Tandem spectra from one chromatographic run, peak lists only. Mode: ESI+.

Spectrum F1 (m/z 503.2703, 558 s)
m/z	Relative
91.120	56
110.034	85
119.074	54
134.968	100
157.061	44
256.117	49
349.327	46
399.231	41
412.284	72
428.356	49
457.256	46
501.348	87
501.429	64

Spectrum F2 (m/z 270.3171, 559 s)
m/z	Relative
97.103	88
113.137	97
115.063	56
156.007	53
160.074	74
214.111	100
254.247	85
268.264	74

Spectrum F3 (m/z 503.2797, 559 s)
m/z	Relative
84.043	4
117.089	4
145.066	6
156.017	4
170.057	9
192.231	4
261.184	4
333.121	6
346.155	4
357.195	9
430.198	3
457.196	5
457.269	3
477.820	3
485.347	3
500.280	3
500.390	3
501.338	5
501.377	7
501.414	3
501.476	3
503.283	100

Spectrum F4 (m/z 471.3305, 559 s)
m/z	Relative
149.131	4
190.896	3
233.164	3
238.947	5
239.105	6
284.176	7
351.110	7
352.205	3
424.912	3
431.353	5
462.687	4
465.979	4
468.538	15
469.677	5
471.329	100

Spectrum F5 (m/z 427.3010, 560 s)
m/z	Relative
163.070	4
167.062	5
178.164	5
215.084	5
229.079	4
282.285	7
285.805	4
311.298	7
325.130	5
336.323	5
340.354	4
379.292	5
411.207	4
424.418	5
425.291	7
425.334	7
425.490	15
427.304	100

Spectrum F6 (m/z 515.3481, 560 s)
m/z	Relative
80.048	8
83.064	12
84.044	20
87.045	7
98.956	8
98.985	19
121.100	7
161.062	9
267.170	6
283.265	14
289.153	9
317.323	8
365.189	6
390.745	7
411.276	6
469.139	7
501.474	8
512.389	9
512.501	7
513.233	11
513.509	13
515.353	100

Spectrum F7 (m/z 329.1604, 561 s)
m/z	Relative
162.900	62
203.064	68
269.001	53
283.911	100
284.800	55
311.314	51
327.384	47

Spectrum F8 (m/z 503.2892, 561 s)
m/z	Relative
84.048	6
117.089	7
121.068	6
132.090	4
149.094	4
191.126	4
239.178	6
267.051	5
311.182	4
330.322	5
340.303	6
362.282	4
387.327	4
419.811	5
437.197	4
445.218	8
457.005	8
457.274	10
500.478	5
500.515	8
501.497	4
503.282	100

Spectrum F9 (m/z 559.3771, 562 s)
m/z	Relative
87.043	23
98.983	10
124.035	8
124.083	11
146.084	6
171.973	9
175.146	8
201.164	11
219.122	7
223.061	6
270.955	9
283.258	7
348.700	7
435.151	8
446.238	6
512.286	8
515.318	8
537.868	7
539.271	11
556.361	8
557.361	7
559.381	100

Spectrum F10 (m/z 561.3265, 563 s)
m/z	Relative
123.052	8
123.075	6
124.088	10
125.088	11
125.128	6
131.130	8
183.051	6
231.172	6
282.281	14
283.284	6
309.328	13
310.311	60
327.336	10
419.272	6
457.277	9
458.276	6
515.316	15
548.913	7
559.247	9
559.381	100
559.516	44
561.322	88

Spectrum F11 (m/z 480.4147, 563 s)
m/z	Relative
75.043	28
98.982	100
99.994	29
116.989	16
118.083	24
145.100	14
153.161	26
169.121	26
175.133	22
226.221	18
294.280	16
311.130	37
333.098	23
344.237	23
363.238	17
403.989	21
430.415	18
436.364	35
459.369	17
461.266	24
478.266	20
478.523	21

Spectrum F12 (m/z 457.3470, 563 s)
m/z	Relative
135.027	100
137.005	58
189.122	58
208.915	85
231.100	85
266.999	58
337.019	82
385.201	82
411.280	48
423.161	58

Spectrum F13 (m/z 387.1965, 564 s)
m/z	Relative
83.085	9
225.039	7
232.172	9
253.067	12
257.099	7
339.335	11
340.350	8
341.188	5
371.222	6
385.212	7
385.250	34
385.293	28
387.197	100

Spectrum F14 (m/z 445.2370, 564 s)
m/z	Relative
149.130	7
165.074	8
339.049	9
341.205	13
353.229	8
373.191	8
399.236	30
429.319	6
435.862	8
441.202	5
443.332	33
445.239	100

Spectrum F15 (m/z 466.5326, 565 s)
m/z	Relative
98.984	3
135.116	3
227.019	3
239.153	3
240.152	3
247.108	5
296.112	4
298.070	4
301.065	6
357.127	4
387.340	3
405.108	3
421.350	5
421.876	3
422.353	4
423.320	3
434.207	4
463.483	2
464.105	3
464.203	3
464.457	3
466.536	100

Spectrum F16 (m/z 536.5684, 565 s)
m/z	Relative
87.043	9
128.138	6
135.088	6
157.126	6
161.131	9
175.129	7
198.911	6
229.804	7
242.282	8
267.002	6
280.262	7
281.284	13
282.276	100
283.285	27
284.283	7
285.006	12
299.305	17
300.313	6
387.187	6
415.224	6
429.279	6
497.024	6

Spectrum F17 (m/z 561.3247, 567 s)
m/z	Relative
95.999	6
113.055	6
115.873	6
124.085	22
175.131	6
217.122	6
227.095	6
227.210	6
231.168	5
235.110	5
255.115	5
282.276	29
308.360	6
309.324	9
310.309	29
311.303	6
327.350	5
448.437	5
558.370	6
559.378	100
559.519	16
561.324	98

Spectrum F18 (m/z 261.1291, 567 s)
m/z	Relative
218.102	9
220.130	10
261.128	100

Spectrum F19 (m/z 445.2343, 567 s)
m/z	Relative
82.940	6
87.047	6
115.077	6
117.088	6
151.073	6
225.871	5
265.209	7
341.188	7
353.235	6
398.999	6
399.226	4
400.248	11
417.242	5
427.326	6
440.453	6
441.659	4
442.277	5
442.343	5
443.107	9
443.325	51
445.241	100

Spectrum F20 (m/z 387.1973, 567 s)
m/z	Relative
98.056	9
129.051	4
136.072	3
183.011	4
225.045	7
255.109	5
257.150	6
266.974	3
269.924	4
270.029	9
299.144	5
339.342	7
341.196	23
371.224	5
385.176	4
385.250	29
387.200	100

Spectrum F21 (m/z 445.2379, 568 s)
m/z	Relative
99.114	4
117.091	6
135.105	4
162.067	6
186.073	4
197.002	5
199.073	4
208.028	5
211.111	4
225.039	5
227.032	4
299.162	8
324.982	4
358.763	4
383.226	3
399.238	20
400.230	5
419.123	3
442.355	4
443.145	3
443.331	37
445.237	100

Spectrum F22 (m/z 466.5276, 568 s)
m/z	Relative
89.057	100
121.100	28
128.963	34
155.068	28
225.044	42
281.053	22
281.128	28
296.990	26
344.313	39
347.171	31
369.845	30
371.233	30
391.117	64
405.264	23
421.361	30
447.209	38
464.234	50
464.363	22
464.428	31
464.499	38

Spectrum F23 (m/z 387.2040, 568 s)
m/z	Relative
85.064	27
189.127	26
207.214	27
223.067	16
299.055	13
299.145	15
322.312	20
339.349	21
341.197	34
342.197	16
371.204	23
382.144	15
385.255	100
385.300	24

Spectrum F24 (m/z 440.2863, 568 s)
m/z	Relative
85.101	10
87.042	7
88.046	10
89.058	8
98.982	7
100.986	30
116.993	9
117.088	6
177.112	9
177.149	8
195.058	11
203.132	11
319.190	6
377.225	7
420.353	8
420.401	8
421.350	7
423.299	8
438.187	20
438.225	20
438.504	100
440.283	15

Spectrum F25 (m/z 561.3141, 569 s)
m/z	Relative
124.087	8
145.080	7
150.128	8
167.100	10
177.151	9
282.280	42
299.305	20
309.219	8
309.281	9
310.307	47
327.332	9
371.247	7
395.163	9
428.278	8
457.282	14
469.314	8
512.602	8
515.316	12
516.324	13
559.336	31
559.381	100
559.520	32

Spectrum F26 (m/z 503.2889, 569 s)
m/z	Relative
107.082	24
286.021	22
304.818	30
326.203	24
350.187	25
411.277	61
421.350	24
437.192	26
457.260	19
458.277	34
458.972	29
471.367	45
500.487	35
501.252	22
501.340	100

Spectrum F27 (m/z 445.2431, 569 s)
m/z	Relative
98.983	6
140.041	6
341.188	6
360.902	4
397.145	7
399.237	14
401.244	7
402.262	6
421.364	8
429.067	5
443.301	17
443.331	31
445.241	100

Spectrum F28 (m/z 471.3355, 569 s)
m/z	Relative
80.945	6
133.087	5
171.124	7
333.156	5
355.210	5
379.185	3
396.320	4
425.287	4
427.270	6
453.310	4
468.526	6
469.240	4
471.329	100

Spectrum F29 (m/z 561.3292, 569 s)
m/z	Relative
98.986	4
124.085	5
125.089	4
157.088	3
157.118	4
158.960	4
179.848	4
282.247	3
282.278	12
309.307	3
310.307	22
311.295	3
327.342	5
381.068	4
393.141	4
458.292	3
469.334	5
515.316	15
559.163	4
559.383	100
559.516	21
561.324	81

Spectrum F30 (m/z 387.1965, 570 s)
m/z	Relative
122.069	8
133.086	6
161.132	5
214.134	4
243.983	4
281.051	5
307.093	4
322.311	4
339.339	4
339.365	8
341.192	10
351.196	3
385.252	13
385.289	13
385.350	5
387.198	100

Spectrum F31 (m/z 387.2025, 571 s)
m/z	Relative
80.945	5
84.088	5
129.054	7
138.038	5
179.143	3
216.091	4
218.258	7
220.941	3
231.214	4
283.144	4
311.215	4
320.899	4
341.188	11
342.207	4
371.234	4
385.253	26
387.197	100

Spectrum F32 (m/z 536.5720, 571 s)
m/z	Relative
86.110	6
165.082	7
198.906	8
233.223	6
246.808	6
258.274	5
264.264	6
281.286	9
282.279	100
283.279	11
286.249	6
299.250	5
299.277	5
299.305	39
300.301	5
305.252	5
357.039	5
371.157	5
451.991	7
516.299	5
534.305	5
536.570	61

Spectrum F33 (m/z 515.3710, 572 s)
m/z	Relative
87.042	45
98.980	54
119.082	28
153.095	30
167.105	30
175.127	39
179.070	28
267.170	30
281.055	29
283.254	62
310.312	30
331.180	29
339.201	46
349.054	33
369.164	43
469.326	50
470.329	37
473.338	39
494.467	34
512.501	100
513.348	67
513.504	71

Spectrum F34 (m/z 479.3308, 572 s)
m/z	Relative
87.041	9
90.977	17
98.983	100
124.934	8
135.115	8
141.158	10
145.137	14
228.233	8
229.239	9
258.270	8
263.123	8
267.113	8
267.170	26
284.293	8
304.790	8
311.125	9
402.013	10
421.278	8
435.345	12
447.305	11
475.714	8
476.335	11

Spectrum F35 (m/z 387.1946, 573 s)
m/z	Relative
151.103	4
159.049	4
184.106	4
216.919	5
246.117	4
296.190	8
304.296	5
307.152	4
338.341	4
339.340	7
340.338	3
341.129	5
341.189	26
342.206	5
371.220	4
382.896	3
385.179	3
385.256	37
385.345	3
387.198	100

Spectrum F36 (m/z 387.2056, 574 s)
m/z	Relative
80.941	11
82.945	11
123.111	13
141.089	14
156.075	20
284.807	9
289.131	9
316.949	10
327.208	11
342.188	15
342.785	11
385.210	19
385.257	100
385.343	29
385.438	12

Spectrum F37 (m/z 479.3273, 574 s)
m/z	Relative
85.103	7
87.043	8
98.982	100
109.031	7
116.996	7
124.930	4
222.222	6
228.141	6
229.242	6
237.136	6
256.267	4
268.184	4
308.813	4
311.137	16
312.142	7
342.869	6
371.795	5
426.257	7
427.269	7
436.379	5
436.963	6
477.392	7

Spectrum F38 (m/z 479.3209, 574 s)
m/z	Relative
82.939	5
87.044	6
97.065	7
98.983	98
116.992	18
121.061	5
123.113	6
133.087	6
161.096	6
194.087	5
203.129	7
256.261	7
267.171	28
268.172	6
311.139	10
355.210	6
431.354	7
435.365	25
436.356	4
446.364	5
457.276	5
479.326	100

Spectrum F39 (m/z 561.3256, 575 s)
m/z	Relative
84.042	9
87.042	6
125.069	6
168.072	7
218.128	5
281.296	6
282.280	28
299.271	7
299.305	6
310.311	28
315.695	7
368.268	5
368.330	5
402.217	5
515.311	5
543.323	6
558.324	8
559.166	7
559.385	100
559.516	24
559.583	8
561.323	99

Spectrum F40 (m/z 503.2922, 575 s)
m/z	Relative
133.083	43
145.024	30
175.951	30
177.090	27
186.111	32
263.835	31
317.250	37
318.830	21
331.114	29
374.363	21
406.445	26
414.155	30
438.201	25
452.229	22
457.279	99
501.296	24
501.342	100

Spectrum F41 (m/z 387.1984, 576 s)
m/z	Relative
133.009	6
194.143	11
284.150	4
322.918	7
328.241	7
329.179	6
339.344	10
341.190	6
384.277	6
385.262	28
385.330	4
387.199	100

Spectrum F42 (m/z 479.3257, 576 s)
m/z	Relative
82.029	6
87.043	4
98.983	100
117.086	6
133.085	9
152.153	3
256.265	4
267.172	19
279.290	6
283.182	5
284.335	4
311.134	13
371.084	4
380.214	4
381.696	4
382.734	4
435.358	10
436.357	17
437.364	6
438.383	4
441.802	4
479.321	50

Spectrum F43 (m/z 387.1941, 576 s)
m/z	Relative
237.140	6
283.153	7
296.172	6
341.192	23
353.051	8
384.988	5
385.258	41
387.200	100

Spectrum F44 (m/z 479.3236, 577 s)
m/z	Relative
87.044	4
98.983	70
116.990	7
124.938	5
175.098	5
226.214	6
227.195	4
267.168	16
267.193	9
280.807	7
297.166	7
311.132	5
341.848	4
357.268	4
431.340	4
435.360	5
436.365	6
459.269	6
470.238	4
477.279	5
479.320	100

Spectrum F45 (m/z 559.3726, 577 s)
m/z	Relative
98.984	46
118.087	44
124.082	48
146.091	46
157.104	48
159.138	48
175.131	48
179.146	66
184.887	42
206.901	44
216.165	42
228.039	70
287.003	44
303.226	62
470.949	48
513.347	48
515.282	88
515.319	100
519.362	46
538.839	58
556.364	86
557.430	48

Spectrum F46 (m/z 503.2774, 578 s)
m/z	Relative
147.092	10
148.123	5
194.188	6
269.304	6
280.263	8
295.192	6
415.276	6
434.968	5
446.992	6
457.288	18
458.277	22
468.856	5
500.413	13
500.987	6
501.337	17
501.384	22
503.283	100

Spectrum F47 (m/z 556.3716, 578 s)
m/z	Relative
87.042	100
89.059	30
90.065	35
124.084	38
158.964	23
203.128	34
257.248	24
283.280	29
298.266	25
328.209	24
374.100	32
376.274	26
429.237	25
431.328	24
509.394	41
509.505	53
553.344	42
553.851	23
554.316	34
554.352	58
554.420	30
556.379	39

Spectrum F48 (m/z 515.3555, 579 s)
m/z	Relative
98.984	6
182.861	5
192.899	5
205.122	7
254.249	6
256.264	5
257.244	5
276.879	9
283.264	5
288.829	6
289.102	5
299.150	5
303.216	5
313.168	5
348.183	7
351.203	7
383.337	5
387.200	8
485.381	6
512.508	5
513.567	7
515.355	100

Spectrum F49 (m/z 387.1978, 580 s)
m/z	Relative
81.070	5
118.084	4
149.124	6
205.189	5
295.189	5
339.361	7
341.183	9
343.190	4
357.202	6
385.257	32
385.296	14
387.197	100

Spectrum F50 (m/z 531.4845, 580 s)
m/z	Relative
79.052	5
81.068	7
99.114	4
166.081	6
177.093	4
207.133	5
209.920	5
228.122	5
234.146	5
279.232	5
285.259	5
294.180	7
326.819	6
333.968	5
336.969	4
411.292	7
444.248	4
471.470	4
490.525	4
511.377	4
529.334	4
531.489	100

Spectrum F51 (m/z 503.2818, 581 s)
m/z	Relative
100.031	3
123.112	3
155.065	3
203.178	4
235.143	3
252.089	4
266.115	4
337.224	3
387.242	3
389.788	4
399.242	4
412.275	3
416.226	3
443.377	3
447.213	3
457.268	6
458.299	3
485.944	6
500.490	3
501.341	6
501.378	9
503.283	100

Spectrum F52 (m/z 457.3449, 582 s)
m/z	Relative
121.062	9
171.010	6
357.025	11
379.141	5
411.270	6
439.391	8
454.497	6
455.347	11
457.343	100

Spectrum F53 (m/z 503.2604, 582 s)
m/z	Relative
141.065	34
168.094	40
227.097	57
241.099	31
264.263	40
283.159	35
311.195	49
329.155	50
375.820	51
377.049	54
399.233	34
411.286	100
412.121	37
415.226	32
416.987	38
437.199	34
457.288	84
458.286	35
460.997	32
496.561	31
501.324	81
501.377	56

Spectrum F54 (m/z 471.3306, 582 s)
m/z	Relative
133.080	8
138.132	7
147.115	6
190.023	11
293.171	8
332.158	6
341.213	8
415.212	8
423.330	7
429.333	7
452.242	7
468.348	5
468.538	6
469.426	5
471.331	100

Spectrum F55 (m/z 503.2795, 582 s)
m/z	Relative
113.059	5
131.084	6
235.199	8
329.191	5
335.835	6
377.120	8
399.236	10
400.238	4
411.246	9
445.059	5
447.268	8
457.283	10
465.723	4
483.366	5
500.330	8
501.244	8
501.338	10
503.277	100

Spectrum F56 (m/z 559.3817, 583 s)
m/z	Relative
87.044	17
124.086	20
124.848	11
145.082	9
175.135	7
215.154	10
218.916	8
254.101	8
268.291	8
363.175	8
437.173	7
457.276	13
470.323	8
480.314	7
503.288	7
514.087	12
515.326	15
516.989	7
517.332	7
556.346	11
557.424	10
559.382	100

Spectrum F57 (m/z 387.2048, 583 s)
m/z	Relative
91.049	5
167.048	4
224.062	5
283.150	4
341.192	23
383.688	3
385.185	6
385.261	27
387.200	100

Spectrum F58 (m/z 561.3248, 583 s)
m/z	Relative
98.105	6
123.101	4
124.086	9
125.098	6
131.079	5
175.008	8
188.947	5
226.120	5
226.942	5
281.294	8
282.282	15
305.950	4
310.311	9
333.157	5
356.192	4
389.077	7
435.369	5
515.313	18
559.326	8
559.379	100
559.498	16
561.324	90

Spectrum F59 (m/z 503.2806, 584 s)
m/z	Relative
111.107	7
119.083	8
139.983	6
175.133	7
259.203	4
270.311	9
302.819	6
332.974	4
337.253	6
365.174	4
399.235	4
445.314	4
457.281	17
459.289	10
462.166	6
493.988	6
495.836	8
500.341	4
501.208	6
501.335	17
501.374	9
503.281	100

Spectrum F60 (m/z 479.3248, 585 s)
m/z	Relative
82.945	9
89.058	7
98.983	83
116.997	13
143.081	6
151.040	8
160.083	7
190.899	7
243.129	5
267.063	5
267.178	12
283.171	9
299.068	15
304.203	7
311.119	14
377.147	6
419.224	5
431.357	6
435.353	7
437.369	9
477.051	5
479.324	100

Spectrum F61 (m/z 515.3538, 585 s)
m/z	Relative
98.982	7
206.135	8
253.017	6
256.264	14
259.075	7
297.859	5
331.160	8
333.126	8
353.229	6
378.321	5
427.273	6
470.319	8
476.797	12
511.652	5
511.786	6
512.503	12
513.356	8
515.353	100

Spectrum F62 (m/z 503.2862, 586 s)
m/z	Relative
95.084	26
99.043	29
242.285	17
275.085	19
363.158	21
399.236	20
411.253	26
457.280	100
485.068	28
500.269	39
500.472	16
500.518	26
501.331	98

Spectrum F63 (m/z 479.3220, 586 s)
m/z	Relative
87.043	19
98.981	92
124.930	4
256.261	4
267.177	9
282.279	4
283.177	7
285.010	6
311.135	13
419.242	7
435.358	15
458.045	4
461.424	4
475.197	4
476.303	7
476.709	4
476.979	4
477.314	7
479.324	100

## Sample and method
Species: Homo sapiens
MS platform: maXis impact HD
Material: stool (fecal swab)
Extract: 90% ethanol-water
Method: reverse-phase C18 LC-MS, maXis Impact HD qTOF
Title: American Gut Phase 1 - Metabolomics
